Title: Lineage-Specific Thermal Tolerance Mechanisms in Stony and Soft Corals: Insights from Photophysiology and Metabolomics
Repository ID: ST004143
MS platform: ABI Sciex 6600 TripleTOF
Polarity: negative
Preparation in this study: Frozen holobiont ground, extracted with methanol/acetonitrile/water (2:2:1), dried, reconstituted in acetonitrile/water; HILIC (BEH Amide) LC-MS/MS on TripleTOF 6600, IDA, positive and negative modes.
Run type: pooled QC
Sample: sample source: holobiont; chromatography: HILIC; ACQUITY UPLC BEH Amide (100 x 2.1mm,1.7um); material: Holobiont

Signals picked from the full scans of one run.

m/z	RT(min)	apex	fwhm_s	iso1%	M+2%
915.567	6.84	7.3e5	5	-	-
1021.525	6.84	6.9e5	3	-	-
1068.490	6.84	6.5e5	3	-	-
196.885	6.86	1.3e7	6	-	-
260.874	6.86	1.1e7	5	-	-
316.869	6.86	6.8e6	3	-	-
106.041	6.86	6.6e6	32	-	-
298.859	6.86	5.3e6	3	-	-
158.925	6.86	3.6e6	4	-	-
82.030	6.86	3.1e6	160	-	-
320.882	6.86	1.8e6	5	-	-
175.937	6.86	1.3e6	7	-	-
249.877	6.86	9.5e5	3	-	-
653.687	6.86	9.0e5	5	-	-
926.560	6.86	8.5e5	4	-	-
664.684	6.86	7.9e5	3	-	-
795.620	6.86	6.8e5	3	-	-
194.891	6.86	6.8e5	5	-	-
159.938	6.86	6.3e5	4	-	-
800.601	6.86	6.2e5	3	-	-
724.653	6.86	5.8e5	3	-	-
252.915	6.87	5.7e6	4	-	-
93.009	6.87	4.8e6	24	-	-
342.864	6.87	2.5e6	7	-	-
544.736	6.87	1.3e6	4	-	-
282.856	6.88	3.6e6	7	-	-
223.976	6.88	1.1e6	3	-	-
429.125	6.88	1.1e6	3	-	-
566.709	6.88	8.6e5	4	-	-
402.806	6.88	8.3e5	5	-	-
253.914	6.88	7.5e5	7	-	-
271.858	6.88	6.2e5	3	-	-
364.859	6.89	1.5e6	9	-	-
440.845	6.89	6.6e5	11	-	-
424.787	6.89	5.9e5	5	-	-
117.929	6.90	1.7e6	69	-	-
424.867	6.90	1.3e6	11	22	15
238.871	6.90	1.0e6	15	-	-
446.862	6.90	7.3e5	12	-	-
116.929	6.91	1.4e7	5	-	-
225.099	6.91	7.0e5	5	-	-
237.871	6.92	8.1e5	15	-	-
506.871	6.92	6.9e5	13	25	-
234.872	6.95	6.8e5	13	-	-
79.030	6.97	5.2e6	3	-	-
240.871	6.97	1.3e6	18	-	-
91.030	6.98	7.2e6	5	-	-
333.059	6.98	2.7e6	3	-	-
98.025	7.02	2.1e6	56	-	-
415.146	7.03	7.1e6	3	16	3
82.041	7.03	5.0e6	23	-	-
177.041	7.03	1.0e6	73	-	-
382.136	7.03	7.3e5	3	-	-
110.036	7.05	3.6e6	3	-	-
116.929	7.07	1.1e7	7	-	-
141.017	7.15	6.0e6	22	-	-
99.020	7.19	9.2e6	81	-	-
110.036	7.20	3.9e6	13	-	-
116.929	7.22	1.0e7	4	-	-
108.020	7.25	2.6e6	8	-	-
106.005	7.25	7.0e5	116	-	-
93.009	7.31	4.3e6	53	-	-
79.030	7.34	4.0e6	9	-	-
110.036	7.35	3.5e6	4	-	-
341.109	7.35	1.4e6	4	-	-
149.995	7.36	5.3e6	63	-	-
87.020	7.38	4.1e6	32	-	-
103.015	7.39	1.6e6	10	-	-
106.041	7.41	5.8e6	47	-	-
141.017	7.42	5.9e6	9	-	-
447.035	7.44	1.2e6	93	-	-
91.030	7.46	6.3e6	8	-	-
82.041	7.46	4.9e6	17	-	-
79.030	7.46	3.9e6	11	-	-
110.036	7.50	4.0e6	9	-	-
126.971	7.55	2.6e6	15	-	-
82.041	7.56	4.7e6	9	-	-
108.020	7.56	2.6e6	15	6	-
124.052	7.59	1.9e6	27	-	-
365.032	7.60	1.2e6	100	-	-
116.929	7.65	1.2e7	9	-	-
91.030	7.66	6.3e6	9	-	-
141.017	7.66	5.6e6	11	-	-
108.020	7.66	2.7e6	4	-	-
381.009	7.68	7.8e5	97	-	-
73.041	7.69	7.7e5	252	-	-
463.012	7.69	6.8e5	78	-	-
110.036	7.70	3.9e6	10	-	-
82.041	7.72	4.7e6	11	-	-
108.020	7.72	2.5e6	3	-	-
126.971	7.73	2.4e6	5	-	-
91.030	7.75	6.3e6	8	-	-
103.015	7.75	1.7e6	15	-	-
110.036	7.83	4.0e6	13	-	-
126.971	7.83	2.4e6	12	-	-
108.020	7.84	2.7e6	7	-	-
299.006	7.84	1.1e6	119	-	-
82.041	7.86	4.7e6	17	-	-
115.051	7.86	2.2e6	170	-	-
103.015	7.87	1.6e6	16	-	-
